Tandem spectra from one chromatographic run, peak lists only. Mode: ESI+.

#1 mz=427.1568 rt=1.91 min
427.158:100 265.143:11 409.143:4 159.079:3 201.128:3 217.125:3 229.120:2 265.109:2

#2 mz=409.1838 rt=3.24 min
409.183:100 203.051:50 229.119:43 120.081:29 247.059:14 129.101:10 191.108:9 149.098:8 209.115:7 110.070:6

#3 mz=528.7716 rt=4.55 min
528.771:100 457.204:14 416.351:13 519.765:10 520.264:7 145.049:7 255.210:6 457.708:5 127.038:4 520.755:4

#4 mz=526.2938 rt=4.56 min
416.351:100 457.201:61 519.762:39 263.140:32 255.210:32 147.115:31 457.708:26 520.258:25

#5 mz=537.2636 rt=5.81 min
184.073:100 481.085:41 500.247:29 500.746:17 279.041:17 518.323:15 425.097:10 104.108:10 335.031:8 185.075:7

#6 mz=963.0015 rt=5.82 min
507.129:100 423.361:46 441.368:43

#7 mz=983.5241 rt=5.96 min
423.363:100 424.365:34 493.367:25 511.382:24 405.350:16 512.380:13 141.018:12 129.054:11 481.372:11 203.178:10

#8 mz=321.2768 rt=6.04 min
209.151:100 321.275:19 210.154:10 127.073:4 139.070:4 149.011:3

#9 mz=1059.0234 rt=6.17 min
423.363:100 145.049:81 477.121:75 127.040:30 405.352:29 129.054:24 424.369:23 85.028:18 147.065:17 933.449:17

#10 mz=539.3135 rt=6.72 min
146.982:100 337.274:98 483.248:70 184.073:68 338.278:18 240.097:17 484.254:14 164.991:11 104.108:10 86.097:10

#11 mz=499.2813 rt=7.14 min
184.073:100 459.249:88 475.213:27 339.287:24 195.003:12 104.108:12 441.240:11 497.348:9 120.968:9 460.250:7

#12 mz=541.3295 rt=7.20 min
485.264:100 104.107:39 539.319:38 339.290:17 146.982:16 486.269:15 184.073:8 541.330:8 504.345:8 475.214:5

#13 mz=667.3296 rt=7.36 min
667.330:100 184.074:88 622.030:47 665.217:8 623.032:7 347.172:6 528.364:4

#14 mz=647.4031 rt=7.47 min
506.383:100 184.073:53 244.151:50 226.144:38 507.387:37 341.310:10 124.109:9 337.274:9 152.109:8 245.158:7

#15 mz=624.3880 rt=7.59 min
622.029:100 540.005:10 477.989:4 483.369:4 558.015:3

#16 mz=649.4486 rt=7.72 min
649.451:100 508.401:78 184.073:67 244.154:54 509.398:30 226.144:29 339.290:12 245.157:9 510.395:8 227.149:7

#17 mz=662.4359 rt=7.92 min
184.073:100 521.384:20 662.439:10 522.392:9 185.078:9 622.027:7 520.402:6 335.260:6 518.390:5 289.188:4

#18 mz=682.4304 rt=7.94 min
616.398:100 352.152:67 184.074:43 180.139:32 339.289:29 617.399:26 507.408:25 278.114:25 353.154:19 508.401:18

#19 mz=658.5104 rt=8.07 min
133.085:100 177.111:53 459.280:51 184.074:48 89.060:33 515.372:28 519.406:25 460.285:23 658.511:18 613.349:15

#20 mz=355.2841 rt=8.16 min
355.281:100 247.086:23 229.074:7 95.087:5 184.072:4 217.076:3 163.013:3 248.090:3 263.240:2 109.100:2

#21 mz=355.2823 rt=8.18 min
355.281:100 247.084:10 317.178:4 229.075:3 81.071:3 184.073:3 125.001:3

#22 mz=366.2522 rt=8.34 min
184.073:100 125.000:26 86.097:11 266.174:7 185.076:7 244.087:6 284.186:5 104.106:4 109.098:4 95.085:4

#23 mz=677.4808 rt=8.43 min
677.480:100 184.073:80 185.078:4 352.154:3 125.002:2 616.404:2 229.142:2

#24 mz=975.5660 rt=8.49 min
975.566:100 487.262:3 335.256:2 612.467:2 681.349:2 973.558:2 697.339:2 487.765:2 336.262:1 333.243:1

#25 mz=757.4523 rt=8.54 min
757.451:100 184.074:59 519.294:11 479.228:8 495.404:6 595.467:5 480.228:4 496.415:3 185.081:3 261.151:3

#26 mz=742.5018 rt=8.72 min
184.074:100 599.503:15 742.501:15 600.510:5 185.079:4

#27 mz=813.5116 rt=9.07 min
813.512:100 184.073:97 519.293:9 185.076:5 535.288:4 520.295:3

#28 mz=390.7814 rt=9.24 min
184.074:100 125.000:13 388.392:11 185.075:8 296.330:6 145.104:4 119.088:3 86.097:3 133.102:3 105.072:2

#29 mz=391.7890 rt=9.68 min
184.074:100 125.000:15 185.077:10 86.099:6 104.109:5 157.099:4 133.098:4 93.069:3 121.099:3

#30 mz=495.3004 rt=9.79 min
495.300:100 362.199:1 363.197:1 184.076:1

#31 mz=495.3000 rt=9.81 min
495.300:100 184.074:15

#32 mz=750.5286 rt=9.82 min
575.504:100 576.508:39 184.073:19 352.152:14 313.275:14 180.139:11 591.497:11 609.511:10 590.381:9 467.373:9

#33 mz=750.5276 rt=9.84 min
575.503:100 184.073:50 576.507:41 609.506:16 313.273:15 615.493:14 352.152:14 180.140:12 591.496:11 467.373:11

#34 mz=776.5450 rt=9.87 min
184.073:100 601.519:21 602.523:11 185.076:7 339.290:5 756.556:4 773.551:3 635.525:3 774.561:3 617.511:3

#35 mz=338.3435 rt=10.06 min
338.342:100 95.085:8 109.102:6 142.122:3 81.070:3 123.117:3 88.077:3 319.331:3 85.102:2 128.107:2

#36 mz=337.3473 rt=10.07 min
337.350:100 109.102:66 81.071:51 95.086:46 97.100:32 96.088:21 83.084:17

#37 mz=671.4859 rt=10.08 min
671.485:100 669.469:14 335.218:13 668.460:9 391.247:7 184.073:6 337.273:3 651.457:3 333.205:3 531.368:2

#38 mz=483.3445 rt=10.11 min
483.344:100 468.321:30 437.338:15 217.046:13 469.325:12 438.338:7 480.519:6 464.520:5 85.028:4 481.511:3

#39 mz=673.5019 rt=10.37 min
673.501:100 335.220:11 184.073:5 391.246:4 671.483:4 339.290:4 543.367:3 337.236:3 336.224:2 583.402:2

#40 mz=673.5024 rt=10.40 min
673.502:100 335.219:11 543.366:6 391.245:5 671.482:5 184.072:4 670.476:4 336.224:4 339.288:3 544.364:2

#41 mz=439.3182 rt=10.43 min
173.021:100 439.319:23 174.025:10 191.032:7

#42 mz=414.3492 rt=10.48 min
151.075:100 414.349:18 191.107:17 150.067:17 152.080:13 177.091:7 205.122:4 123.081:3 192.111:3 165.091:2

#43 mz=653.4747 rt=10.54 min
653.476:100 317.209:23 373.236:8 318.212:4 337.274:3 339.288:2 374.239:2 259.207:1 338.278:1 355.285:1

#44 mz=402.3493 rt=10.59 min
137.059:100 177.091:73 402.349:54 138.067:41 136.052:35 150.067:16 163.076:11 178.096:9 191.107:9 149.060:5

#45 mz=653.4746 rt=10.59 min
653.475:100 317.209:20 373.236:6 318.213:4 337.273:2 374.240:1 338.280:1 651.514:1 355.283:1 521.451:1

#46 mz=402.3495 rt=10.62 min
137.060:100 177.091:70 138.066:41 402.349:39 136.052:32 150.067:15 163.076:11 178.094:9 149.059:6 191.107:6

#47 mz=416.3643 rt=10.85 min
151.075:100 416.365:31 150.068:21 191.107:20 152.080:15 177.091:7 123.080:3 205.122:3 164.083:2 192.111:2

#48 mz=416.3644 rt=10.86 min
151.075:100 416.365:22 150.067:19 191.106:18 152.080:14 177.091:6 123.080:4 205.122:3 192.111:3 164.083:2

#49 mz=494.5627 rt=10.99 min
494.562:100 187.038:8 492.548:6 242.248:4

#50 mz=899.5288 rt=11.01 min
593.276:100 899.530:51 594.280:32 592.268:27 867.501:23 897.515:23 520.246:20 533.252:18 868.512:17 797.429:10

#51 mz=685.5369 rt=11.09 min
685.539:100 384.327:24 386.343:22 575.503:15 184.072:14 401.354:12 547.465:9 683.433:9 383.314:9 639.500:7

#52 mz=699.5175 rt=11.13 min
699.518:100 319.226:7 639.495:7 417.260:7 381.299:5 640.499:4 599.492:3 320.229:2 184.071:2 697.493:2

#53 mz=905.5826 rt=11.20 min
905.580:100 627.282:42 567.263:16 628.285:14 626.273:13 902.551:4 629.276:4 568.265:4 903.543:3 520.249:2

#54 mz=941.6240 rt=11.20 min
941.619:100 339.291:5 939.626:4 340.295:4

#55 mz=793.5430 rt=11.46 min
793.542:100 537.305:9 339.290:7 511.291:6 184.074:5 791.566:3 538.312:3 483.292:2 603.531:1 340.290:1

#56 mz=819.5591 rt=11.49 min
819.558:100 184.073:17 537.302:12 643.530:3 817.577:3 538.302:3 639.499:3 185.076:2 340.292:2 644.531:2

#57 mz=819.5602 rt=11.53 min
819.562:100 184.072:22 535.289:7 539.326:5 636.592:5 654.600:4 643.525:4 637.598:4 639.496:3 655.604:3

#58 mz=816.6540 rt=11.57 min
636.592:100 654.605:53 184.074:49 637.595:44 280.264:31 655.606:27 262.251:18 618.580:18 298.274:16 281.266:10

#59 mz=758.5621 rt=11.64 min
184.073:100 758.568:14 164.008:9 621.485:8 185.077:8 719.462:4 599.503:4 600.508:3 120.965:3 622.492:3

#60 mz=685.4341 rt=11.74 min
685.436:100 665.460:1 553.332:1 609.396:1 497.271:1 683.552:1 608.395:1 683.430:1 184.071:1

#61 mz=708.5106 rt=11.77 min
607.390:100 663.452:95 551.328:88 495.266:63 664.457:46 608.395:43 552.332:34 496.270:20 439.202:10 665.459:10

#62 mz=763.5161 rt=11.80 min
101.071:100 621.486:23 164.009:23 599.502:15 719.465:12 763.507:11 120.967:11 184.073:7 622.493:7 102.073:6

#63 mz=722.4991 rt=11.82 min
685.436:100 686.440:27 607.392:20 551.328:17 495.266:15 663.452:13 552.332:7 608.393:7 664.456:7 496.271:4

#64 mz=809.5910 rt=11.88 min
809.591:100 529.353:11 530.354:5 211.096:4 621.490:3 599.502:2 600.505:2 531.360:2 507.365:2 807.582:1

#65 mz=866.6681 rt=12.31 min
866.668:100 593.273:3 592.263:1 533.270:1

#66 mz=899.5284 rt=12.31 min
899.532:100 625.265:91 538.255:37 626.269:31 565.242:27 881.516:18 607.253:17 539.263:15 882.525:14 537.253:13

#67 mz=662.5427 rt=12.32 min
662.541:100 383.316:32 523.468:28 411.350:28 405.294:22 412.345:11 99.078:9 433.337:9 211.206:9 545.446:8

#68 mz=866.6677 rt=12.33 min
866.667:100 863.634:1

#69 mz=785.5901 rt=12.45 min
785.591:100 184.073:74 185.074:13 491.375:12 529.353:7 599.493:6 575.501:5 211.091:5 186.080:4 782.560:4

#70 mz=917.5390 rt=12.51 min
639.246:100 640.248:40 899.529:27 552.235:25 917.538:24 900.535:18 621.235:17 579.224:15 517.222:10 580.226:8

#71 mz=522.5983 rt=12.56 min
522.597:100

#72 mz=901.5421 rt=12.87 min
901.547:100 625.264:83 623.251:50 626.267:36 538.256:30 565.246:26 624.252:24 883.538:20 605.238:18 884.541:14

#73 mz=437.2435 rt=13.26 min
172.952:100 154.942:80 190.963:73 136.931:57 316.993:53 228.978:41 298.983:38 335.004:24 238.962:23 246.990:16

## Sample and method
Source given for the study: food metagenome
Acquired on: maXis
Preparation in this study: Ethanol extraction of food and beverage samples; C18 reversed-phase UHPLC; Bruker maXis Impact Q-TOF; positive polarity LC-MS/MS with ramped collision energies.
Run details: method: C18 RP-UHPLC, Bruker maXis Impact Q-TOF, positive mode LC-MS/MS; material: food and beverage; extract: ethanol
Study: Global Foodomics dataset 3500
